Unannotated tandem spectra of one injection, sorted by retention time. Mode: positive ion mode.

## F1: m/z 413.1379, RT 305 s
131.0849 283; 142.9392 999; 171.0468 203; 172.9816 157; 180.0283 176; 213.1634 210; 239.0886 180; 253.1916 260; 254.2007 207; 269.1754 172; 327.1644 172; 334.1848 157; 337.3045 180; 389.1249 157

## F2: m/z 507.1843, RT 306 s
109.0997 153; 195.0615 118; 208.9709 123; 252.9690 203; 285.1785 120; 335.2538 120; 345.1678 138; 363.1726 147; 407.1262 185; 407.3903 182; 441.1079 132; 443.1452 999; 483.0841 129; 505.2149 176

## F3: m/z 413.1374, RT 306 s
84.0917 181; 133.1018 173; 135.1073 155; 142.9393 999; 145.1028 219; 160.9465 143; 181.0511 173; 183.1125 305; 225.1596 219; 262.1683 147; 268.0804 192; 282.0905 155; 365.2442 151; 411.2261 290

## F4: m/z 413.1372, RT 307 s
79.0524 111; 142.9393 999; 185.0470 103; 198.0877 122; 214.1653 197; 255.0577 105; 260.9741 100; 265.0152 103; 311.1962 116; 352.1586 127; 353.1662 165; 394.2552 113; 395.1715 127; 413.1433 138

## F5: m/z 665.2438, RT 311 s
187.0798 122; 188.0702 740; 191.0747 131; 232.0808 131; 233.0867 126; 253.0951 296; 269.0881 207; 270.0982 178; 315.0979 215; 315.1325 720; 316.1370 178; 333.1069 999; 343.1433 128; 647.2258 172

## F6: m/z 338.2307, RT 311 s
79.0572 150; 93.0702 241; 97.0126 150; 206.9808 205; 219.1723 146; 220.1753 186; 221.1134 190; 226.9663 162; 237.0592 154; 255.0536 130; 274.9692 170; 318.1396 134; 336.2218 134; 338.2345 999

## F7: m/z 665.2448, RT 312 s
188.0720 148; 205.0967 218; 232.0875 107; 233.0899 148; 291.0973 126; 297.0910 119; 315.0969 404; 315.1338 999; 316.1039 118; 316.1331 132; 333.1069 841; 334.1114 142; 461.1576 112; 529.2023 132

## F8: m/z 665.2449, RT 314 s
136.0759 199; 188.0742 360; 205.0951 145; 215.0809 190; 233.0933 360; 234.0969 221; 299.1398 150; 315.0987 587; 315.1350 999; 316.1429 247; 333.1060 891; 370.1054 156; 443.1421 264; 476.0573 187

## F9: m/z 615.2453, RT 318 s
184.0769 305; 227.9206 183; 299.1377 229; 329.9885 172; 341.2406 164; 348.1239 168; 364.0753 168; 365.0101 206; 367.3157 191; 371.0672 191; 480.2152 217; 523.2313 168; 582.2488 999; 583.2558 236

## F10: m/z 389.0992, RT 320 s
147.0295 67; 195.0244 60; 199.0551 94; 202.1095 59; 205.0007 89; 214.9989 52; 221.0466 128; 222.0486 205; 233.0541 59; 240.0056 82; 242.0045 51; 255.0299 999; 256.0327 88; 372.0685 78

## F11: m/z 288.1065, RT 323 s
88.0403 334; 129.0674 272; 152.0570 210; 165.0696 999; 166.0796 498; 167.0824 280; 181.0953 198; 182.0905 249; 184.1126 237; 199.0563 431; 203.0723 253; 231.0353 202; 275.9355 237; 288.1057 517

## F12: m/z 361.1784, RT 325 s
136.0217 447; 149.0604 259; 164.0161 999; 165.0186 105; 166.0134 111; 192.0111 172; 193.0128 107; 194.0208 98; 206.0285 93; 210.0210 802; 211.0319 154; 212.0089 100; 296.0736 169; 342.0750 140

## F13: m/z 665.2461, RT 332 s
172.0770 238; 187.0837 217; 188.0677 212; 201.1099 199; 205.0997 189; 233.0931 366; 315.0988 431; 315.1349 506; 333.1094 603; 443.1462 379; 511.1926 461; 529.2093 999; 530.2162 364; 631.2448 311

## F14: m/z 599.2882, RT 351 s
104.1052 109; 184.0763 142; 196.1072 91; 241.1348 180; 254.1299 130; 271.1434 87; 285.1237 117; 299.1399 300; 301.1547 281; 313.1553 354; 426.1992 91; 434.1796 110; 475.0160 94; 599.2878 999

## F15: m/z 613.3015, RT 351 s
225.1019 184; 227.1197 330; 239.1219 334; 284.1555 192; 299.1425 999; 300.1508 298; 301.1460 196; 313.1523 673; 416.3199 208; 417.3279 188; 506.2005 200; 592.3545 253; 596.2793 342; 613.3085 501

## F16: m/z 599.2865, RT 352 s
120.0793 116; 184.0716 399; 225.0984 298; 257.1298 109; 267.1127 313; 285.1290 164; 299.1407 422; 300.1442 188; 301.1586 194; 313.1577 303; 553.5734 111; 582.2509 188; 583.2629 121; 599.2877 999

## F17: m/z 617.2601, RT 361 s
269.1299 159; 285.1229 212; 297.1224 777; 299.1358 158; 313.1182 412; 314.1182 282; 443.3442 151; 475.9952 133; 540.0024 523; 558.0225 154; 581.2425 604; 599.2518 999; 600.2491 473; 617.2654 911

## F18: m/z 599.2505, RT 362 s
184.0749 146; 209.1068 129; 269.1242 126; 285.1188 158; 297.1264 255; 298.1267 260; 299.1393 462; 303.1351 243; 313.1198 134; 355.1507 197; 377.1740 131; 464.1695 170; 581.2433 158; 599.2540 999

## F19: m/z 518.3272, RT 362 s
122.0597 164; 123.1143 164; 141.0834 211; 184.0766 999; 199.0233 164; 279.2679 159; 291.2785 168; 299.1365 267; 301.8988 194; 323.2646 207; 367.0293 168; 456.8532 215; 507.4992 280; 518.3214 211

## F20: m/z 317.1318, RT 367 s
121.1071 132; 156.0772 145; 188.0917 155; 194.0770 129; 199.1285 119; 205.0975 210; 229.0949 132; 240.1276 186; 243.1172 145; 257.1133 189; 299.1021 264; 299.1400 999; 300.1345 148; 308.1194 132

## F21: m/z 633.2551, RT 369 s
190.0859 55; 211.1234 67; 212.1275 61; 225.1020 90; 226.1058 64; 239.1187 67; 240.1225 56; 255.1108 89; 271.1456 92; 283.1111 60; 299.1385 719; 300.1418 119; 327.1342 83; 633.2571 999

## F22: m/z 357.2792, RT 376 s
86.0648 146; 111.0748 134; 128.0617 146; 147.1087 194; 161.1341 159; 167.0845 165; 173.1310 185; 189.1594 178; 196.1491 143; 201.1651 146; 217.1973 134; 251.0981 130; 287.2054 130; 357.2794 999

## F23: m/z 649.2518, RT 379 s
110.0718 63; 212.1308 68; 239.1222 52; 255.1135 203; 255.1423 58; 256.1191 50; 299.1378 999; 300.1415 250; 301.1215 68; 326.1247 77; 327.1351 71; 428.1526 143; 429.1630 63; 649.2565 471

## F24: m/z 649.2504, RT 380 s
152.0746 136; 197.1104 209; 239.1621 251; 283.0705 139; 285.1371 178; 291.0983 146; 299.1408 999; 300.1373 383; 301.1538 219; 307.1028 146; 325.0886 202; 343.0974 143; 351.1418 153; 438.9612 146

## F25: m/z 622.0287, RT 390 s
204.9723 27; 227.9260 30; 228.9108 26; 243.9451 27; 248.9159 37; 290.9285 50; 309.9522 36; 329.9554 30; 393.9668 37; 475.9916 28; 477.9903 52; 540.0052 111; 558.0142 36; 622.0298 999

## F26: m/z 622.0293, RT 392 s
206.9702 32; 225.9268 31; 247.9351 54; 267.9397 37; 272.9407 31; 331.9535 48; 351.9589 36; 353.9584 39; 393.9722 46; 475.9937 56; 477.9866 34; 540.0054 131; 558.0115 32; 622.0302 999

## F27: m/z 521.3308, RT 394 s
89.0618 160; 91.0525 142; 123.1169 343; 184.0704 335; 193.1945 128; 225.1920 215; 250.8460 135; 327.2935 999; 328.2702 219; 328.2994 266; 342.3257 142; 433.2334 175; 497.1100 135; 498.4928 157

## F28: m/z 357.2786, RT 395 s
81.0689 104; 93.0701 99; 119.0855 94; 133.1011 81; 135.1152 89; 147.1147 96; 149.1341 93; 161.1310 95; 175.1503 92; 215.1811 78; 221.1546 91; 247.1692 88; 261.1881 92; 357.2805 999

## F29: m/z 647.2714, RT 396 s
148.0778 76; 205.0990 112; 212.0912 68; 212.1342 94; 237.1009 74; 239.1177 69; 255.1093 69; 271.1402 129; 299.1391 685; 300.1528 119; 327.1365 73; 413.1768 70; 443.1860 141; 647.2714 999

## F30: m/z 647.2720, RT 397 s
205.0939 119; 225.1050 97; 240.1281 69; 253.1351 74; 255.1152 125; 281.1305 77; 284.1144 74; 299.1407 841; 300.1418 245; 301.1519 84; 327.1375 86; 441.1691 77; 443.1840 105; 647.2700 999

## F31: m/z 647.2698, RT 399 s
199.1253 51; 227.1186 50; 233.0936 59; 243.1118 72; 255.1126 53; 256.1140 79; 285.1227 64; 299.1404 692; 300.1413 85; 315.0953 53; 426.1674 49; 441.1713 57; 642.7299 58; 647.2722 999

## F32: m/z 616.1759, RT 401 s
225.9311 222; 229.9209 239; 289.9387 165; 291.9460 180; 313.1607 189; 335.0872 145; 477.9889 151; 496.1585 148; 497.1415 195; 498.1480 375; 499.1568 355; 557.1547 281; 558.1695 207; 616.1768 999

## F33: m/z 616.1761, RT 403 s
210.0925 118; 212.8974 102; 245.9371 175; 285.9424 125; 288.9300 123; 311.1543 109; 331.9451 334; 423.1035 116; 437.2079 120; 498.1445 302; 557.1532 186; 558.0001 204; 559.1759 104; 616.1754 999

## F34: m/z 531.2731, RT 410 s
91.0562 26; 111.0449 27; 118.0888 41; 119.0854 999; 120.0879 154; 129.0543 27; 133.0642 100; 135.0792 57; 235.1439 30; 263.1288 97; 264.1318 43; 397.1982 32; 415.2078 44; 531.2739 77

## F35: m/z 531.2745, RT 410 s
81.0331 33; 91.0547 43; 103.0533 23; 116.0721 23; 118.0881 67; 119.0854 999; 120.0878 106; 133.0659 190; 133.1011 36; 135.0824 49; 263.1274 122; 264.1317 25; 397.2021 43; 531.2757 136

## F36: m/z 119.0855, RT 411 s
87.0063 142; 91.0555 342; 103.0444 90; 104.0622 156; 119.0874 999

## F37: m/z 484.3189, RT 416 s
119.0630 129; 127.0319 289; 129.0471 94; 184.0713 107; 185.0992 199; 186.1061 200; 263.1407 85; 271.9343 77; 363.2420 82; 381.2607 533; 440.3315 999; 441.3339 321; 446.2090 80; 484.3212 765

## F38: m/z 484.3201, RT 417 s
163.1088 159; 185.0975 232; 186.1036 185; 193.1106 142; 335.2516 245; 336.2653 222; 364.2431 212; 382.2624 185; 437.9170 149; 440.0267 149; 440.3335 999; 441.3375 328; 446.2089 457; 484.3236 999

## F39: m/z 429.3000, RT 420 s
81.0713 165; 95.0873 110; 96.0892 114; 119.0816 155; 135.1161 121; 137.0607 192; 147.1148 174; 163.1502 91; 193.0891 105; 216.1873 92; 243.0603 91; 339.1872 92; 385.3189 101; 429.2987 999

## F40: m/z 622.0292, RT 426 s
125.9914 33; 227.9299 33; 228.9077 36; 245.9406 43; 267.9431 30; 287.9507 33; 309.9471 35; 331.9522 38; 373.9598 29; 413.9793 49; 477.9910 36; 540.0091 113; 558.0184 26; 622.0293 999

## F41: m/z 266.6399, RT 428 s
86.0966 215; 95.0839 205; 104.1056 157; 112.9804 167; 125.0008 283; 130.0283 181; 135.0820 170; 161.1334 205; 167.0468 249; 184.0746 798; 191.1792 157; 200.9629 140; 240.1021 999; 260.1376 153

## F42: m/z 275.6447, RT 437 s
86.0951 315; 95.0867 259; 97.1014 153; 104.1053 409; 137.1349 147; 158.0413 203; 184.0734 491; 192.9599 160; 214.9379 160; 240.0996 999; 252.9586 178; 256.0042 330; 270.9626 259; 274.0128 178

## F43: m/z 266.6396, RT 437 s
86.0954 333; 104.1077 866; 112.9916 597; 125.0011 275; 130.9995 330; 136.9302 181; 154.9407 163; 180.9563 155; 184.0741 999; 198.9687 165; 210.9680 292; 222.0213 164; 228.9771 168; 240.0968 297

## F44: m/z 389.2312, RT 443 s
97.0665 83; 127.0062 87; 165.1277 91; 184.0695 99; 242.1111 93; 249.2126 77; 292.1576 115; 297.1485 107; 307.3540 113; 314.1979 79; 331.2320 89; 371.1299 85; 387.2138 105; 389.2332 999

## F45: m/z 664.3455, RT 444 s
184.0679 262; 188.0894 464; 277.2045 298; 313.1554 903; 314.1531 611; 361.2744 631; 543.1133 288; 580.2960 999; 581.3066 308; 628.3342 878; 634.2993 257; 646.3402 540; 652.1642 368; 664.3542 898

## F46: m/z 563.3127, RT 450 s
86.0969 61; 104.1083 63; 117.0738 22; 124.9994 90; 146.9818 107; 184.0737 999; 361.2717 40; 507.2519 89; 508.2531 31; 563.3149 60

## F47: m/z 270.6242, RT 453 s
118.9214 840; 136.9313 999; 139.0760 208; 154.9415 960; 172.9509 420; 183.1580 208; 190.9639 352; 192.9590 739; 210.9678 483; 228.9787 367; 229.0724 217; 234.0006 217; 235.1119 212; 246.9852 309

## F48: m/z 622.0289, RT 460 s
212.9152 58; 227.9268 30; 245.9453 35; 269.9363 31; 288.9317 29; 290.9304 28; 331.9518 42; 361.2741 28; 393.9684 46; 475.9902 63; 477.9955 44; 540.0048 118; 558.0159 44; 622.0289 999

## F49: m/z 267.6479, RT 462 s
86.0955 228; 104.1068 147; 112.9916 145; 118.9208 182; 124.9988 457; 131.0016 117; 136.9325 226; 154.9396 122; 158.0381 214; 181.0253 200; 184.0729 999; 185.0771 153; 240.0996 845; 241.0992 110

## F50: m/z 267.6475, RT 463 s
86.0975 360; 104.1070 213; 112.9909 102; 125.0008 304; 135.9245 111; 136.9303 259; 162.9478 296; 166.0617 128; 180.9566 174; 181.0248 107; 184.0736 999; 198.9679 101; 240.0999 811; 244.0237 107

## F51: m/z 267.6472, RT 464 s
86.0966 85; 98.9856 252; 112.9893 130; 118.9188 111; 124.9996 260; 139.0324 170; 155.0485 71; 180.9578 98; 181.0236 151; 184.0737 999; 222.0457 73; 240.1016 995; 241.0997 95; 258.0348 96

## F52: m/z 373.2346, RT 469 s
85.0277 120; 119.0851 86; 145.1015 79; 167.0334 79; 184.0712 88; 219.1236 79; 265.2216 81; 302.8438 76; 303.2312 79; 312.0325 97; 314.0850 99; 354.9133 92; 371.1749 123; 373.2356 999

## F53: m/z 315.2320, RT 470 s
129.0694 273; 143.0863 261; 162.9449 258; 184.0723 396; 196.9295 266; 201.1661 226; 231.1422 263; 237.9981 234; 241.1966 263; 256.0035 362; 258.0049 271; 286.1570 217; 312.0261 340; 315.2347 999

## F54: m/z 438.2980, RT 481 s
98.9830 33; 142.0248 46; 155.0109 31; 198.0537 38; 266.2840 578; 267.2862 123; 268.2904 34; 284.2933 190; 285.3019 34; 364.2623 47; 365.2577 31; 420.2906 113; 421.2904 43; 438.3005 999

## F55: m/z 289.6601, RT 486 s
86.0988 285; 97.0992 181; 104.1075 584; 124.9999 168; 162.9488 214; 181.0230 174; 184.0746 999; 196.9330 199; 237.9913 163; 240.1010 955; 252.9538 183; 256.0093 424; 258.0035 350; 281.1606 320

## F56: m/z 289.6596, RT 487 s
104.1078 241; 153.0244 99; 165.0268 122; 174.0321 109; 184.0742 236; 224.1087 90; 237.9922 95; 240.1004 999; 241.1105 116; 258.0015 87; 258.0214 100; 265.2530 188; 277.1520 139; 280.1439 142

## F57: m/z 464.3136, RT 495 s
142.0222 39; 155.0112 74; 184.0726 65; 198.0589 55; 292.2997 578; 293.3048 186; 294.3119 33; 310.3107 169; 311.3156 81; 390.2810 32; 415.7460 32; 421.2785 42; 446.3073 175; 464.3169 999

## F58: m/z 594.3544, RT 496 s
86.0979 141; 104.1082 744; 140.0670 126; 184.0703 195; 212.1611 111; 301.1595 126; 313.1590 167; 510.3630 105; 535.2771 520; 536.2877 186; 591.3695 203; 592.3513 135; 592.8490 165; 594.3625 999

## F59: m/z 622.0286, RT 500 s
104.1067 92; 184.0743 30; 212.9179 33; 229.9212 29; 232.9240 31; 247.9381 28; 287.9456 31; 329.9604 48; 393.9688 36; 455.9822 34; 477.9855 62; 540.0026 118; 558.0197 29; 622.0283 999

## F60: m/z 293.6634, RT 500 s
91.0533 278; 104.1097 513; 105.1106 347; 112.9892 520; 125.0001 437; 136.9328 368; 167.0440 389; 174.1996 340; 175.1489 444; 177.1595 305; 184.0742 999; 216.9765 284; 240.0291 465; 240.0933 354

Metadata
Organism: Homo sapiens
Mass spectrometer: maXis 4G
Study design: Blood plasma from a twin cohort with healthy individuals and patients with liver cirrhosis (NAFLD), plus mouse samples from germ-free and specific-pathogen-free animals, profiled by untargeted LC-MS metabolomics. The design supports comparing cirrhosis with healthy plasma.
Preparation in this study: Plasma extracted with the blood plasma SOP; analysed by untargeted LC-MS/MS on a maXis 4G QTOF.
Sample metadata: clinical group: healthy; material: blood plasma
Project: Nobel twin study blood plasma
Repository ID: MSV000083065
